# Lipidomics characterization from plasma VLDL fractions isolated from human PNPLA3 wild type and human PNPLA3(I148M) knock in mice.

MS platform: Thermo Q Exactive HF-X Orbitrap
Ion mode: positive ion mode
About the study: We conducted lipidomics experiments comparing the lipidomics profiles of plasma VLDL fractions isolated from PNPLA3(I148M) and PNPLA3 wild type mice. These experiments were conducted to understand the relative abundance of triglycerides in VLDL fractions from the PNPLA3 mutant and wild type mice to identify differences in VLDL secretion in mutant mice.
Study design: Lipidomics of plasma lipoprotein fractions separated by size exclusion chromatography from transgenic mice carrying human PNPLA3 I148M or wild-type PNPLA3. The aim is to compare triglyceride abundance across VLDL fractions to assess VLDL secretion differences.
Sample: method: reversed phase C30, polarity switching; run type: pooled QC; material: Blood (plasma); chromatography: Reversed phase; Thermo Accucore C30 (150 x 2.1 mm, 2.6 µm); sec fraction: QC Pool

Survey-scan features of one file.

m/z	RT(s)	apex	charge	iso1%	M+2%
761.5801	386	1.9e5	-	-	-
629.5024	387	4.3e5	-	-	-
302.5616	387	2.7e5	-	-	-
536.2186	387	2.4e5	-	-	-
469.3923	387	2.2e5	-	-	-
403.2317	387	2.0e5	-	-	-
339.3445	387	2.1e5	-	-	-
732.5458	388	3.6e5	1	56	-
702.3469	388	1.9e5	-	-	-
285.0091	388	1.9e5	-	-	-
430.0883	388	9.8e5	-	-	-
702.1552	388	9.4e5	1	71	-
769.2378	388	8.7e5	-	-	-
712.1651	388	7.5e5	-	-	-
373.0804	388	7.2e5	-	-	-
613.1623	388	6.5e5	1	62	-
491.1426	388	5.5e5	-	-	-
745.2312	388	3.6e5	-	-	-
834.6142	388	2.7e5	-	-	-
521.1365	388	2.6e5	-	-	-
671.1724	388	2.3e5	-	-	-
319.2837	388	2.1e5	-	-	-
225.0425	389	8.0e5	-	-	-
519.1383	389	7.4e5	-	-	-
408.3677	389	6.1e5	-	-	-
283.1205	389	4.7e5	-	-	-
503.1070	389	4.1e5	1	51	-
374.0980	389	4.1e5	-	-	-
267.0893	389	3.9e5	-	-	-
402.0755	389	3.3e5	-	-	-
264.0896	389	3.1e5	-	-	-
463.1296	389	2.8e5	-	-	-
804.6024	389	2.7e5	-	-	-
298.0817	389	2.6e5	-	-	-
772.2532	389	1.9e5	-	-	-
241.0505	389	1.8e5	-	-	-
612.1631	389	1.0e6	-	-	-
214.2954	389	5.1e5	-	-	-
447.0983	389	3.2e5	-	-	-
747.5642	389	2.8e5	-	-	-
